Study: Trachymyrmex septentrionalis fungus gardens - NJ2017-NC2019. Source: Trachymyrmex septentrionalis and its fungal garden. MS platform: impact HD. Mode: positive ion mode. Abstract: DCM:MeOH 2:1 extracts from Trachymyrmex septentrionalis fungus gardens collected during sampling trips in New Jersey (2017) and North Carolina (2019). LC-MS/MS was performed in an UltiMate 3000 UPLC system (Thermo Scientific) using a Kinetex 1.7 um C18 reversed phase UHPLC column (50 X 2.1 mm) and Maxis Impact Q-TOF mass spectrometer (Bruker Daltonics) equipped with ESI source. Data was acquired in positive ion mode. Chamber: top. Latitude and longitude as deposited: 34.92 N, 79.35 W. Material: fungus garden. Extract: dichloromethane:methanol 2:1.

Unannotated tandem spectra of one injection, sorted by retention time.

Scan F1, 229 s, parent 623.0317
peakList = [(331.9432,11),(393.9632,21),(413.9698,13),(415.9662,13),(455.9826,20),(475.9890,20),(477.9848,35),(540.0042,93),(558.0147,31),(623.0318,100)]

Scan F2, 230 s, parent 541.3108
peakList = [(171.0910,4),(497.3194,79),(498.3239,23),(499.2617,4),(499.3264,6),(538.2950,3),(539.2668,11),(539.2979,20),(541.3105,100)]

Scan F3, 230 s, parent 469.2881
peakList = [(107.0530,7),(119.0556,7),(121.0702,8),(171.0927,7),(173.1101,6),(185.1101,8),(197.1121,6),(371.2462,8),(467.2704,6),(469.2883,100)]

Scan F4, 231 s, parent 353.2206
peakList = [(95.0507,8),(105.0373,10),(107.0176,6),(119.0540,5),(121.0702,11),(125.0669,6),(131.0542,5),(175.1250,5),(351.2081,13),(353.2231,100)]

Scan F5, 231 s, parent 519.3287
peakList = [(119.0546,17),(173.1085,28),(187.1253,21),(203.1228,25),(205.1378,20),(233.1357,28),(455.3108,23),(473.3218,24),(501.3175,19),(519.3274,100)]

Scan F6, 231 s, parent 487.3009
peakList = [(107.0525,30),(133.0733,30),(145.0745,30),(173.1091,31),(175.0888,31),(187.1258,30),(203.1223,33),(451.2815,36),(485.2846,40),(487.3018,100)]

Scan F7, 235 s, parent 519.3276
peakList = [(145.0749,27),(147.0904,20),(147.9780,100),(159.0923,18),(187.1252,21),(233.1363,20),(486.2608,69),(499.2975,18),(517.3141,31),(519.3268,28)]

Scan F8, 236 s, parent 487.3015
peakList = [(107.0540,31),(147.0907,26),(159.0917,33),(161.1075,33),(173.1074,35),(185.1107,28),(187.1234,30),(203.1208,28),(451.2768,35),(487.2995,100)]

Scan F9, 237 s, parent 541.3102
peakList = [(111.0153,4),(157.0754,4),(315.1825,4),(479.2947,5),(483.2350,6),(485.2908,6),(497.3189,10),(539.0956,6),(539.2964,51),(541.3095,100)]

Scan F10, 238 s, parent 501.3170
peakList = [(145.0741,39),(173.1093,42),(187.1270,72),(205.1397,47),(233.1345,36),(457.3250,64),(467.3084,48),(483.3042,37),(485.3210,38),(501.3205,100)]

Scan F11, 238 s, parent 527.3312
peakList = [(123.0871,1),(140.0387,1),(161.1066,1),(163.0897,1),(187.1259,1),(471.2596,1),(483.3391,1),(485.2557,1),(525.3144,20),(527.3306,100)]

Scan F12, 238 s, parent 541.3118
peakList = [(139.0847,7),(145.0687,7),(173.1082,7),(187.1240,11),(213.1470,8),(479.2410,9),(479.3069,17),(539.0962,9),(539.2928,62),(541.3118,100)]

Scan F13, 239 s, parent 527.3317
peakList = [(119.0543,2),(145.0747,1),(149.1052,1),(199.1247,1),(429.2969,1),(483.3407,3),(511.2656,1),(524.3018,1),(525.3155,19),(527.3322,100)]

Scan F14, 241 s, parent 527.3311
peakList = [(99.0124,5),(161.1080,5),(173.1073,4),(469.2820,13),(483.3137,5),(485.2869,4),(524.2725,6),(524.2986,6),(525.3148,41),(527.3309,100)]

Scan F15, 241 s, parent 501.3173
peakList = [(133.0735,18),(173.1093,32),(175.1237,18),(187.1255,23),(455.3107,24),(456.3161,17),(483.3053,19),(499.2626,27),(499.2974,24),(501.3170,100)]

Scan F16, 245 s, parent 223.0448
peakList = [(73.0085,12),(108.9972,9),(150.9994,9),(190.9787,65),(196.9547,11),(207.0116,75),(208.0129,13),(208.9913,100),(209.9931,28),(210.9910,8)]

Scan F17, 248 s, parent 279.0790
peakList = [(173.0257,11),(201.0256,100),(202.0296,11),(219.0374,75),(220.0449,9),(279.0801,96)]

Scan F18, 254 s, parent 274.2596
peakList = [(70.0261,3),(88.0413,11),(91.0235,2),(102.0583,4),(106.0536,8),(107.0550,2),(230.2306,4),(256.2466,19),(257.2510,5),(274.2593,100)]

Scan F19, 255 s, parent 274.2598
peakList = [(70.0264,3),(88.0401,14),(98.9402,1),(102.0584,5),(106.0538,11),(212.2170,1),(230.2281,2),(256.2473,19),(257.2519,3),(274.2586,100)]

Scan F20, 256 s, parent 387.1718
peakList = [(93.0362,10),(105.0375,100),(106.0407,10),(119.0568,4),(121.0352,22)]

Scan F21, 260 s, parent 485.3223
peakList = [(119.0544,34),(159.0917,33),(173.1098,31),(175.1262,36),(187.1261,47),(205.1379,37),(215.1232,38),(441.3299,36),(483.3035,31),(485.3210,100)]

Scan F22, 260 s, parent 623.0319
peakList = [(331.9437,9),(393.9630,19),(413.9695,13),(415.9655,13),(455.9816,17),(475.9891,18),(477.9845,37),(540.0043,86),(558.0148,29),(623.0322,100)]

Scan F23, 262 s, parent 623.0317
peakList = [(331.9432,10),(393.9635,20),(413.9684,14),(415.9641,12),(455.9824,18),(475.9887,20),(477.9846,36),(540.0036,89),(558.0148,29),(623.0316,100)]

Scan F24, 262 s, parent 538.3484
peakList = [(104.0742,19),(184.0508,100),(185.0541,5),(520.3349,22),(521.3402,7)]

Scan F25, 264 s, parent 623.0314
peakList = [(331.9423,13),(393.9631,20),(413.9691,15),(415.9659,14),(455.9831,18),(475.9883,22),(477.9852,35),(540.0034,92),(558.0152,31),(623.0312,100)]

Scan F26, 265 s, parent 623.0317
peakList = [(393.9629,20),(413.9687,11),(415.9657,12),(455.9821,19),(475.9886,20),(477.9850,34),(540.0038,88),(541.0060,11),(558.0146,31),(623.0317,100)]

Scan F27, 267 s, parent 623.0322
peakList = [(393.9635,20),(413.9705,11),(415.9662,12),(455.9821,16),(475.9882,20),(477.9849,33),(540.0035,90),(541.0070,11),(558.0146,28),(623.0320,100)]

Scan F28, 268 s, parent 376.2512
peakList = [(125.0413,4),(209.1077,16),(218.1103,6),(275.1614,13),(292.1892,32),(293.1750,18),(294.1813,3),(302.1745,30),(303.1795,6),(376.2510,100)]

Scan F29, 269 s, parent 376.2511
peakList = [(208.1238,5),(209.1078,19),(218.1106,11),(219.0975,5),(275.1619,11),(292.1892,28),(293.1740,14),(302.1739,34),(303.1765,7),(376.2505,100)]

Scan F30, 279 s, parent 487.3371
peakList = [(173.1098,10),(175.1244,17),(187.1248,8),(189.1424,9),(217.1408,8),(451.3135,7),(467.3103,15),(469.3265,8),(485.3212,100),(487.3362,37)]

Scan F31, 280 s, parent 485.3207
peakList = [(119.0552,6),(121.0720,7),(135.0877,5),(173.1079,6),(189.1411,9),(449.3012,7),(467.3127,22),(468.3133,11),(483.3056,9),(485.3214,100)]

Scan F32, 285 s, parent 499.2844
peakList = [(199.0005,49),(217.0136,12),(323.2437,100),(324.2483,19),(325.2524,6),(339.2141,4),(365.2587,6),(483.3017,5),(497.2857,9),(499.2848,26)]

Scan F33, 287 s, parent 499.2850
peakList = [(199.0004,52),(217.0135,10),(323.2437,100),(324.2474,20),(365.2545,8),(427.3170,5),(483.3061,7),(485.3182,5),(497.2830,8),(499.2904,19)]

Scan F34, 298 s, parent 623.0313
peakList = [(393.9625,21),(413.9695,16),(415.9662,14),(455.9810,20),(475.9901,21),(477.9846,38),(540.0038,91),(541.0056,13),(558.0148,31),(623.0317,100)]

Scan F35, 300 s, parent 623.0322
peakList = [(393.9633,23),(413.9694,13),(415.9660,13),(455.9818,20),(475.9899,21),(477.9845,35),(540.0039,94),(541.0060,12),(558.0148,27),(623.0317,100)]

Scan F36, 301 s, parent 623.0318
peakList = [(393.9622,22),(413.9702,13),(415.9662,12),(455.9832,17),(475.9890,20),(477.9851,34),(540.0045,87),(541.0079,12),(558.0166,27),(623.0319,100)]

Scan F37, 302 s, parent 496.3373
peakList = [(86.0617,6),(104.0737,29),(124.9704,12),(184.0504,100),(313.2621,10),(478.3231,6),(493.3229,20),(494.3266,12),(496.3362,11)]

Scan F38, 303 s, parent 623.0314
peakList = [(331.9420,11),(393.9628,20),(413.9701,12),(415.9652,12),(455.9820,20),(475.9896,18),(477.9853,35),(540.0043,93),(558.0149,32),(623.0322,100)]

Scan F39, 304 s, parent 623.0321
peakList = [(331.9434,11),(393.9631,21),(413.9697,11),(415.9654,11),(455.9810,17),(475.9883,22),(477.9850,38),(540.0040,91),(558.0147,29),(623.0316,100)]

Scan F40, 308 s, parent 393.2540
peakList = [(81.0333,6),(184.0494,26),(229.1097,7),(391.2291,6),(393.2533,100)]

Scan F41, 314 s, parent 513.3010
peakList = [(104.0742,6),(184.0523,6),(198.9995,39),(217.0129,10),(312.2770,12),(337.2592,100),(338.2613,28),(379.2704,12),(511.3256,7),(513.3031,25)]

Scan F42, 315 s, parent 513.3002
peakList = [(95.0540,7),(184.0522,9),(199.0003,38),(217.0111,7),(312.2730,9),(337.2606,100),(338.2645,19),(379.2763,7),(511.3075,11),(513.3043,26)]

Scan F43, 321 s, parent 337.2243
peakList = [(95.0505,7),(145.0791,6),(149.1029,6),(184.1105,6),(207.0779,100),(208.0868,8),(256.2469,8),(278.2294,19),(296.2452,48),(297.2496,15)]

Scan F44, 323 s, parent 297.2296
peakList = [(81.0332,11),(95.0513,24),(109.0696,15),(121.0710,9),(135.0885,9),(153.1008,11),(169.1346,27),(183.1154,100),(184.1191,11),(251.2204,15)]

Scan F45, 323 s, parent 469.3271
peakList = [(175.1245,7),(187.1258,6),(189.1421,14),(217.1410,13),(233.1352,17),(271.1887,7),(317.2020,7),(423.3193,26),(424.3217,6),(469.3269,100)]

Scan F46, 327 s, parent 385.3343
peakList = [(95.0507,12),(97.0674,13),(103.0177,11),(109.0691,10),(268.2845,100),(269.2881,15),(292.2870,23),(310.2979,54),(311.2946,18),(385.3353,20)]

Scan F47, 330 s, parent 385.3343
peakList = [(95.0514,12),(97.0308,16),(109.0686,14),(149.1055,12),(268.2847,100),(269.2861,23),(292.2872,33),(310.2978,89),(311.2983,25),(385.3354,22)]

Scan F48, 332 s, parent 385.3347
peakList = [(97.0677,12),(103.0166,9),(109.0689,10),(121.0711,10),(268.2851,100),(269.2882,20),(292.2862,27),(310.2994,47),(311.2975,21),(385.3351,17)]

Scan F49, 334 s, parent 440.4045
peakList = [(102.0590,16),(121.0715,5),(123.0866,9),(283.2495,72),(284.2531,18),(300.2748,12),(340.3104,100),(341.3125,25),(366.3303,5),(440.4043,42)]

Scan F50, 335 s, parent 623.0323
peakList = [(331.9433,13),(393.9622,20),(413.9701,13),(415.9661,11),(455.9815,19),(475.9901,20),(477.9846,37),(540.0029,95),(558.0150,29),(623.0320,100)]

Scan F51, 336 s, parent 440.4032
peakList = [(102.0580,11),(109.0699,6),(173.0710,8),(189.1437,6),(283.2496,69),(284.2516,13),(300.2790,14),(340.3107,100),(341.3138,30),(440.4033,51)]

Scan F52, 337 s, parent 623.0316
peakList = [(331.9421,13),(393.9625,24),(413.9696,13),(415.9647,12),(455.9819,18),(475.9893,24),(477.9857,40),(540.0044,91),(558.0143,32),(623.0318,100)]

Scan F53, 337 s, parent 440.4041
peakList = [(95.0517,9),(102.0587,10),(119.0532,9),(159.0906,12),(283.2493,70),(284.2525,15),(300.2774,9),(340.3109,100),(341.3144,24),(440.4012,51)]

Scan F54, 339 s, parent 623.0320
peakList = [(331.9429,12),(393.9632,17),(413.9701,14),(415.9654,13),(455.9829,18),(475.9887,19),(477.9851,38),(540.0040,95),(558.0155,30),(623.0323,100)]

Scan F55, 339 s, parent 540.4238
peakList = [(102.0583,14),(123.0871,21),(283.2495,41),(284.2538,11),(340.3111,100),(341.3136,35),(342.3150,4),(540.4222,18)]

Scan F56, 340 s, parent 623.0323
peakList = [(331.9424,11),(393.9637,22),(413.9696,14),(415.9661,14),(455.9823,21),(475.9898,18),(477.9854,37),(540.0038,92),(558.0151,32),(623.0316,100)]

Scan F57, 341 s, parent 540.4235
peakList = [(102.0579,9),(123.0873,19),(283.2490,29),(284.2550,5),(340.3117,100),(341.3137,20),(540.4251,20)]

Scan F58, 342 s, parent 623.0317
peakList = [(331.9428,13),(393.9628,20),(413.9711,11),(455.9820,20),(475.9891,21),(477.9854,36),(540.0045,90),(541.0079,10),(558.0146,31),(623.0323,100)]

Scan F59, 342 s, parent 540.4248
peakList = [(102.0580,9),(123.0880,20),(184.0518,7),(283.2493,44),(340.3104,100),(341.3141,22),(497.2785,18),(498.2834,8),(537.3436,9),(540.4234,27)]

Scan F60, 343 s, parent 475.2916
peakList = [(147.0905,9),(149.1069,7),(251.0293,84),(252.0323,20),(307.0973,100),(308.0986,27),(363.1631,94),(364.1672,24),(371.2119,8),(473.3263,8)]

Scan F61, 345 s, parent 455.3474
peakList = [(95.0522,27),(119.0562,29),(121.0717,24),(133.0730,47),(135.0878,26),(147.0903,44),(189.1413,81),(201.1434,76),(203.1585,100),(247.1518,23)]

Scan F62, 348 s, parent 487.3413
peakList = [(137.1040,5),(285.1713,6),(331.1786,5),(381.3078,7),(423.3192,27),(424.3213,10),(469.3281,100),(470.3289,32),(471.3336,5),(485.1056,8)]

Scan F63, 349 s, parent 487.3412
peakList = [(137.1046,8),(285.1739,6),(381.3058,8),(423.3206,30),(424.3239,9),(469.3262,100),(470.3274,33),(471.3322,8),(485.1059,13),(485.3221,10)]

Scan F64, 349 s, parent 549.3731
peakList = [(195.0774,5),(251.1130,4),(267.1035,4),(321.2284,9),(377.2578,8),(509.3193,12),(546.3450,5),(547.3608,6),(547.3923,6),(549.3735,100)]

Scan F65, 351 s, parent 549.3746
peakList = [(195.0757,5),(229.1213,2),(251.1126,6),(321.2284,3),(377.2585,5),(509.3215,7),(510.3226,2),(546.4819,3),(547.3559,14),(549.3738,100)]

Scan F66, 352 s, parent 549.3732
peakList = [(95.0493,5),(184.0528,4),(319.2141,5),(376.2487,3),(410.3572,4),(501.3245,3),(511.3302,3),(546.3474,4),(547.3609,32),(549.3724,100)]

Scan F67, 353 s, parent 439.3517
peakList = [(119.0548,15),(121.0708,18),(133.0726,16),(135.0891,21),(147.0901,20),(189.1417,44),(191.1569,51),(203.1592,100),(204.1629,16),(205.1739,18)]

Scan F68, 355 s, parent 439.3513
peakList = [(95.0512,22),(121.0712,23),(135.0884,26),(147.0900,22),(149.1055,22),(189.1413,52),(191.1573,56),(203.1589,100),(204.1620,21),(205.1747,24)]

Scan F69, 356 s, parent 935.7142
peakList = [(479.3458,100),(480.3492,37),(481.2884,27),(481.3516,7),(482.2937,7),(497.3533,4),(933.5916,5)]

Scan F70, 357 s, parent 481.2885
peakList = [(140.0412,2),(168.0405,4),(207.0790,2),(355.2148,34),(356.2168,7),(357.2170,2),(383.3242,2),(479.3034,8),(479.3482,3),(481.2887,100)]

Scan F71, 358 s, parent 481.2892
peakList = [(140.0434,5),(153.0647,3),(168.0410,12),(207.0778,3),(355.2151,52),(356.2174,15),(479.3083,6),(479.3445,7),(481.2883,100)]

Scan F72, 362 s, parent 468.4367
peakList = [(81.0331,6),(102.0578,15),(311.2835,62),(312.2869,19),(328.3089,15),(368.3443,100),(369.3490,26),(453.3315,13),(465.3316,7),(468.4373,47)]

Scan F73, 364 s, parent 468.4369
peakList = [(102.0580,16),(123.0866,7),(311.2816,63),(312.2850,14),(328.3085,14),(368.3439,100),(369.3470,27),(370.3496,7),(453.3284,18),(468.4352,55)]

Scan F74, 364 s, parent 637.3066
peakList = [(147.0901,7),(337.0127,30),(393.0793,30),(394.0811,7),(469.1128,8),(525.1769,35),(526.1804,11),(581.2417,100),(582.2451,36),(637.3059,30)]

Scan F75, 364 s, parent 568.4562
peakList = [(102.0582,9),(123.0864,18),(124.0899,5),(311.2827,29),(312.2873,8),(368.3435,100),(369.3455,22),(370.3494,5),(566.5843,5),(568.4543,31)]

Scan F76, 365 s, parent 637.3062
peakList = [(147.0903,8),(337.0135,34),(393.0783,39),(469.1129,9),(525.1774,41),(526.1811,11),(581.2417,100),(582.2450,36),(583.2482,6),(637.3057,28)]

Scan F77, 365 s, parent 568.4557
peakList = [(102.0572,8),(123.0873,24),(311.2824,29),(312.2833,6),(368.3440,100),(369.3467,34),(394.3604,6),(566.5886,5),(568.4554,25)]

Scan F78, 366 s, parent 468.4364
peakList = [(102.0572,12),(109.0677,9),(311.2808,68),(312.2842,10),(328.3063,10),(368.3428,100),(369.3461,34),(453.3274,13),(466.3312,7),(468.4366,67)]

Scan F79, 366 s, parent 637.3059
peakList = [(147.0903,9),(337.0132,35),(393.0785,39),(394.0811,7),(469.1129,9),(525.1780,42),(526.1815,11),(581.2419,100),(582.2454,37),(637.3054,28)]

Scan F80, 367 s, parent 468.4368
peakList = [(102.0584,11),(112.0808,6),(123.0862,9),(212.2169,12),(311.2819,61),(312.2868,18),(328.3075,10),(368.3436,100),(369.3459,24),(468.4359,45)]

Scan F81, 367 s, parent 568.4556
peakList = [(102.0589,8),(123.0872,10),(311.2848,23),(312.2872,6),(368.3432,100),(369.3466,17),(394.3639,4),(566.5816,9),(568.4554,28)]

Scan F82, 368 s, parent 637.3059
peakList = [(147.0900,12),(337.0132,35),(393.0797,36),(469.1193,8),(525.1765,38),(526.1790,12),(581.2413,100),(582.2473,24),(634.4760,7),(637.3046,19)]

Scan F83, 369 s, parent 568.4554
peakList = [(123.0877,13),(296.3170,12),(311.2832,39),(312.2834,10),(368.3448,100),(369.3451,34),(370.3520,8),(394.3593,14),(566.5829,20),(568.4522,37)]

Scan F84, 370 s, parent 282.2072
peakList = [(106.0335,4),(134.0688,76),(135.0712,7),(210.1066,9),(211.1139,11),(282.2073,100)]

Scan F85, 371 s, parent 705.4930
peakList = [(184.0508,100),(185.0533,10),(559.3601,9),(561.3735,17),(562.3745,8),(575.3535,13),(615.3965,10),(702.4618,9),(703.4730,30),(705.4933,26)]

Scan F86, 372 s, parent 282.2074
peakList = [(134.0687,58),(135.0710,6),(170.0716,3),(210.1079,12),(211.1151,10),(282.2076,100)]

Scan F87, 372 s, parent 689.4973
peakList = [(184.0497,4),(335.2078,11),(336.2125,2),(391.2379,9),(392.2339,2),(561.3779,4),(575.3938,4),(686.4781,5),(687.4783,42),(689.4976,100)]

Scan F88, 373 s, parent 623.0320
peakList = [(331.9432,11),(393.9622,20),(413.9709,12),(415.9655,14),(455.9819,20),(475.9895,20),(477.9849,36),(540.0034,100),(558.0145,30),(623.0319,100)]

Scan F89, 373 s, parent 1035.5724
peakList = [(259.1541,27),(489.2064,14),(528.2650,16),(561.2653,22),(969.5769,39),(970.5812,30),(1002.5768,70),(1003.5778,40),(1004.5756,15),(1035.5721,100)]

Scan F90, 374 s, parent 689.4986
peakList = [(184.0526,5),(335.2066,8),(391.2367,10),(561.3738,16),(562.3747,5),(575.3925,11),(686.4753,5),(687.4808,100),(689.4976,84)]

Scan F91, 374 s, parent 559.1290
peakList = [(207.0786,4),(223.0460,8),(225.0419,6),(249.0929,8),(283.0355,5),(285.0009,5),(519.2999,5),(520.3120,5),(557.4081,7),(559.1277,100)]

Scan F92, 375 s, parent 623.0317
peakList = [(393.9631,21),(413.9694,15),(415.9656,12),(455.9823,18),(475.9880,20),(477.9864,35),(540.0038,91),(541.0066,10),(558.0142,27),(623.0325,100)]

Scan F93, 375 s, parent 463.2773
peakList = [(131.0191,1),(355.2145,35),(356.2197,10),(463.2769,100)]

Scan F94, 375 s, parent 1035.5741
peakList = [(259.1530,31),(260.1583,17),(489.2044,17),(561.2662,23),(969.5739,34),(970.5816,24),(1002.5769,67),(1003.5792,41),(1004.5863,18),(1035.5715,100)]

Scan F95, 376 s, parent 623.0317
peakList = [(331.9435,13),(393.9636,20),(413.9702,14),(415.9647,13),(455.9826,18),(475.9889,21),(477.9846,32),(540.0042,88),(558.0148,26),(623.0316,100)]

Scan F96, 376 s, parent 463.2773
peakList = [(95.0516,1),(355.2156,33),(356.2193,8),(463.2769,100)]

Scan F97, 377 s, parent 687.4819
peakList = [(184.0513,5),(282.2638,6),(335.2061,7),(375.2383,6),(391.2380,10),(561.3741,7),(562.3795,5),(575.3934,5),(685.4656,46),(687.4813,100)]

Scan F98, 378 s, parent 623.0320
peakList = [(331.9428,11),(393.9621,22),(413.9708,12),(415.9663,12),(455.9829,17),(475.9888,22),(477.9846,33),(540.0037,90),(558.0150,26),(623.0317,100)]

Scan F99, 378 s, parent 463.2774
peakList = [(131.0178,2),(355.2152,35),(356.2190,9),(357.2207,1),(461.3259,2),(461.3593,2),(463.2777,100)]

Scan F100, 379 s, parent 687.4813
peakList = [(282.2669,11),(317.2001,8),(319.2127,12),(335.2069,15),(391.2410,12),(559.3572,11),(560.3619,5),(573.3740,12),(685.4655,100),(687.4807,96)]
